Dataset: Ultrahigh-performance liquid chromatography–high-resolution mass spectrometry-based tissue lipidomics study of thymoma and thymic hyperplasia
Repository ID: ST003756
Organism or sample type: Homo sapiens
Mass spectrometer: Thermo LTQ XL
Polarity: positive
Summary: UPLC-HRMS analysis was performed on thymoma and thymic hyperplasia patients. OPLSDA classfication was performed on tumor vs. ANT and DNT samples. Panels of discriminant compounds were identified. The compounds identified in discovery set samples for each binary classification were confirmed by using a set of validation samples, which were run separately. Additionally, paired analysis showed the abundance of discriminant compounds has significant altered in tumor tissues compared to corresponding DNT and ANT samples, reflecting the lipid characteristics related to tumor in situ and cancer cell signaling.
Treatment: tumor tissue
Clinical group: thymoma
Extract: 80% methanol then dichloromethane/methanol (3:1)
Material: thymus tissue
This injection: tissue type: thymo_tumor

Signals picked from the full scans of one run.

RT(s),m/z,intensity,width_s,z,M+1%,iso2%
63,710.420,1.6e4,9,-,-,-
63,666.359,1.5e4,13,-,-,-
63,574.385,1.3e4,5,-,-,-
63,752.468,1.3e4,15,-,-,-
63,716.549,1.1e4,6,-,-,-
63,640.344,9.9e3,6,-,-,-
63,838.538,9.2e3,18,-,-,-
63,617.980,7.7e3,6,-,-,-
64,394.351,9.7e4,5,1,15,-
64,510.353,5.0e4,8,1,25,-
64,302.245,4.3e4,5,-,-,-
64,580.395,3.7e4,9,1,41,-
64,699.369,3.1e4,6,-,-,-
64,712.438,2.7e4,6,1,32,-
64,880.552,2.5e4,16,1,45,-
64,399.306,2.1e4,5,-,-,-
64,554.174,2.0e4,4,-,-,-
64,758.406,1.9e4,7,-,-,-
64,736.436,1.7e4,19,-,-,-
64,708.405,1.6e4,20,-,-,-
64,325.320,1.6e4,5,-,-,-
64,678.456,1.3e4,5,-,-,-
64,720.406,1.3e4,7,-,-,-
64,742.411,1.2e4,6,-,-,-
64,794.763,1.1e4,6,-,-,-
64,536.332,1.1e4,4,-,-,-
64,370.330,1.0e4,9,-,-,-
64,812.451,9.9e3,5,-,-,-
64,636.350,9.7e3,8,-,-,-
64,468.306,9.0e3,11,-,-,-
64,760.574,8.1e3,4,-,-,-
65,716.396,9.6e4,9,1,39,-
65,610.333,5.2e4,9,1,30,-
65,606.411,3.9e4,9,1,37,-
65,746.457,3.8e4,9,1,37,-
65,686.436,3.3e4,8,1,54,-
65,790.484,2.7e4,9,-,-,-
65,750.452,2.6e4,12,-,-,-
65,384.346,2.6e4,17,-,-,-
65,618.359,2.5e4,5,-,-,-
65,748.473,2.5e4,7,-,-,-
65,601.332,2.2e4,6,-,-,-
65,760.473,2.0e4,11,-,-,-
65,307.226,1.7e4,4,-,-,-
65,706.390,1.5e4,8,-,-,-
65,672.523,1.5e4,7,-,-,-
65,668.374,1.5e4,6,-,-,-
65,1000.557,1.5e4,11,-,-,-
65,874.504,1.0e4,12,-,-,-
65,752.431,1.0e4,15,-,-,-
65,1016.552,9.1e3,5,-,-,-
65,750.415,8.3e3,5,-,-,-
65,740.432,7.8e3,8,-,-,-
66,694.427,8.6e4,7,1,28,-
66,482.359,7.8e4,5,1,22,-
66,314.341,7.6e4,5,-,-,-
66,350.326,7.1e4,6,1,14,-
66,624.349,4.4e4,8,-,-,-
66,293.258,3.6e4,5,-,-,-
66,438.296,3.3e4,5,-,-,-
66,861.529,2.7e4,15,-,-,-
66,369.383,2.4e4,4,-,-,-
66,696.443,2.1e4,9,-,-,-
66,782.442,1.6e4,10,-,-,-
66,744.427,1.4e4,7,-,-,-
66,670.390,1.4e4,5,-,-,-
66,600.399,1.1e4,5,-,-,-
66,426.342,1.1e4,5,-,-,-
66,788.505,9.7e3,24,-,-,-
67,508.374,6.3e4,5,1,20,-
67,457.373,4.7e4,6,1,29,-
67,688.452,4.0e4,7,1,44,-
67,355.306,2.9e4,5,-,-,-
67,702.431,2.2e4,8,-,-,-
67,608.426,2.0e4,6,-,-,-
67,682.390,1.7e4,10,-,-,-
67,638.364,1.7e4,8,-,-,-
67,652.343,1.5e4,5,-,-,-
67,696.405,1.4e4,10,-,-,-
67,583.321,1.4e4,5,-,-,-
67,858.508,1.2e4,14,-,-,-
67,632.426,1.2e4,6,-,-,-
67,765.416,1.2e4,6,-,-,-
67,884.524,1.0e4,20,-,-,-
67,294.279,1.0e4,8,-,-,-
67,371.362,9.7e3,4,-,-,-
67,650.366,8.9e3,8,-,-,-
67,709.409,8.7e3,8,-,-,-
67,464.311,8.3e3,4,-,-,-
68,328.295,8.5e4,5,-,-,-
68,652.380,8.0e4,7,1,35,-
68,862.541,6.2e4,15,1,47,-
68,848.562,6.1e4,10,1,50,-
68,864.557,3.8e4,15,1,52,-
68,496.419,3.7e4,8,-,-,-
68,732.441,3.3e4,20,-,-,-
68,720.442,3.0e4,10,-,-,-
68,540.445,3.0e4,7,-,-,-
68,584.471,3.0e4,8,1,36,-
68,680.411,2.4e4,14,-,-,-
68,748.436,2.2e4,12,-,-,-
68,628.497,2.1e4,7,1,48,-
68,774.489,2.1e4,7,-,-,-
68,376.317,1.0e4,4,-,-,-
69,558.354,8.5e4,6,1,33,-
69,806.552,6.8e4,6,1,56,-
69,834.583,5.4e4,6,1,71,-
69,822.547,4.1e4,9,1,51,-
69,702.467,3.8e4,7,1,48,-
69,700.452,3.4e4,6,1,34,-
69,850.577,3.2e4,9,1,49,-
69,637.415,3.1e4,5,1,46,-
69,842.514,3.1e4,6,1,37,-
69,624.385,3.0e4,6,-,-,-
69,886.540,2.6e4,12,1,54,-
69,736.473,2.6e4,6,1,41,-
69,313.284,2.3e4,7,-,-,-
69,399.394,2.1e4,5,-,-,-
69,772.474,1.9e4,6,-,-,-
69,350.277,1.7e4,4,-,-,-
69,646.442,1.5e4,5,-,-,-
69,682.426,1.3e4,17,-,-,-
69,758.442,1.2e4,6,-,-,-
69,728.447,1.2e4,9,-,-,-
69,792.500,1.1e4,4,-,-,-
69,868.531,1.0e4,8,-,-,-
69,644.388,1.0e4,11,-,-,-
69,250.956,9.9e3,15,-,-,-
69,710.457,9.8e3,6,-,-,-
69,694.389,9.7e3,9,-,-,-
69,762.489,9.2e3,13,-,-,-
69,1001.562,8.4e3,8,-,-,-
69,564.364,8.3e3,6,-,-,-
69,830.552,7.7e4,39,1,36,-
69,666.396,7.6e4,6,1,27,-
69,399.368,6.0e4,4,-,-,-
69,734.494,5.6e4,6,1,34,-
69,634.406,4.5e4,15,-,-,-
69,844.530,3.8e4,13,1,50,-
69,452.393,3.5e4,8,1,22,53
69,750.488,3.0e4,6,1,38,-
69,720.478,2.9e4,6,1,38,-
69,734.457,2.9e4,15,1,43,-
69,708.479,2.7e4,5,-,-,-
69,566.380,2.2e4,4,-,-,-
69,196.811,2.2e4,11,-,-,-
69,392.266,2.1e4,4,-,-,-
69,820.531,2.1e4,8,1,53,-
69,744.478,2.0e4,6,-,-,-
69,379.310,1.8e4,6,-,-,-
69,678.396,1.6e4,8,-,-,-
69,103.111,1.4e4,22,-,-,-
69,810.510,1.4e4,9,-,-,-
69,610.406,1.3e4,5,-,-,-
69,982.546,1.2e4,14,-,-,-
69,634.442,1.1e4,5,-,-,-
69,501.374,1.1e4,8,-,-,-
69,852.536,9.4e3,15,-,-,-
69,804.498,8.9e3,13,-,-,-
70,718.463,7.2e4,5,1,29,-
70,804.536,5.5e4,12,1,46,-
70,626.400,2.2e4,4,-,-,-
70,422.346,2.0e4,4,-,-,-
70,940.573,1.5e4,14,-,-,-
70,144.101,1.3e4,13,-,-,-
70,541.448,1.1e4,7,-,-,-
70,387.179,8.6e3,7,-,-,-
70,848.526,8.1e3,8,-,-,-
71,283.274,9.0e4,6,-,-,-
71,596.354,5.4e4,6,1,35,-
71,408.367,2.7e4,10,-,-,-
71,922.562,2.2e4,25,-,-,-
71,634.369,1.7e4,6,-,-,-
71,504.305,1.5e4,11,-,-,-
71,625.389,1.3e4,6,-,-,-
71,582.337,1.1e4,4,-,-,-
71,984.563,8.7e3,18,-,-,-
71,595.369,8.3e3,6,-,-,-
72,680.448,6.2e4,7,1,31,-
72,273.290,2.8e4,3,-,-,-
72,309.289,2.4e4,6,-,-,-
72,326.305,1.7e4,6,-,-,-
72,924.577,1.5e4,20,-,-,-
72,938.556,1.1e4,22,-,-,-
72,415.187,8.9e3,4,-,-,-
73,561.534,1.9e4,6,1,38,-
73,457.348,1.8e4,6,-,-,-
73,576.435,1.2e4,4,-,-,-
73,274.280,1.1e4,22,-,-,-
73,814.568,1.1e4,5,-,-,-
74,398.435,9.0e4,5,1,15,-
74,425.372,5.3e4,8,1,19,-
74,230.248,3.7e4,9,-,-,-
74,448.184,3.0e4,6,-,-,-
74,566.343,2.3e4,17,-,-,-
74,371.101,1.7e4,6,-,-,-
74,274.270,1.3e4,6,-,-,-
75,648.422,1.0e5,9,1,31,-
75,105.042,9.9e4,9,-,-,-
75,732.478,6.6e4,10,1,45,-
